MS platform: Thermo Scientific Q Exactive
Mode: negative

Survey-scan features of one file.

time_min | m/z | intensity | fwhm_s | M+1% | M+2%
7.84 | 279.072 | 4.9e4 | 9 | - | -
7.84 | 312.072 | 4.8e4 | 9 | - | -
7.84 | 387.096 | 4.6e4 | 6 | - | -
7.84 | 92.025 | 4.6e4 | 20 | - | -
7.84 | 160.040 | 4.4e4 | 35 | - | -
7.84 | 229.098 | 4.4e4 | 9 | - | -
7.84 | 231.065 | 4.2e4 | 12 | - | -
7.84 | 198.040 | 4.1e4 | 17 | - | -
7.86 | 74.023 | 3.9e5 | 29 | - | -
7.86 | 223.029 | 3.2e5 | 20 | - | -
7.86 | 207.047 | 2.8e5 | 48 | - | -
7.86 | 261.067 | 1.8e5 | 23 | - | -
7.86 | 227.023 | 1.2e5 | 17 | 18 | -
7.86 | 89.035 | 7.9e4 | 25 | - | -
7.86 | 173.093 | 6.9e4 | 16 | - | -
7.86 | 171.830 | 6.8e4 | 22 | - | -
7.86 | 194.045 | 6.7e4 | 17 | - | -
7.86 | 223.038 | 5.6e4 | 19 | - | -
7.86 | 241.217 | 5.1e4 | 114 | - | -
7.86 | 186.957 | 5.1e4 | 25 | - | -
7.86 | 221.139 | 4.8e4 | 16 | - | -
7.86 | 137.986 | 4.5e4 | 25 | - | -
7.86 | 329.085 | 4.4e4 | 6 | - | -
7.86 | 172.142 | 4.1e4 | 84 | - | -
7.89 | 167.836 | 4.1e5 | 28 | - | -
7.89 | 146.024 | 2.9e5 | 105 | - | -
7.89 | 121.032 | 2.6e5 | 26 | - | -
7.89 | 89.043 | 2.4e5 | 26 | - | -
7.89 | 199.170 | 2.3e5 | 280 | - | -
7.89 | 129.092 | 1.6e5 | 155 | - | -
7.89 | 150.886 | 1.3e5 | 54 | - | -
7.89 | 151.062 | 9.5e4 | 23 | - | -
7.89 | 159.025 | 7.2e4 | 39 | - | -
7.89 | 190.039 | 6.2e4 | 39 | - | -
7.89 | 246.913 | 5.6e4 | 29 | - | -
7.89 | 188.954 | 5.5e4 | 20 | - | -
7.89 | 136.892 | 5.2e4 | 35 | - | -
7.89 | 280.987 | 5.0e4 | 26 | - | -
7.89 | 144.012 | 4.7e4 | 14 | - | -
7.89 | 244.916 | 4.2e4 | 28 | - | -
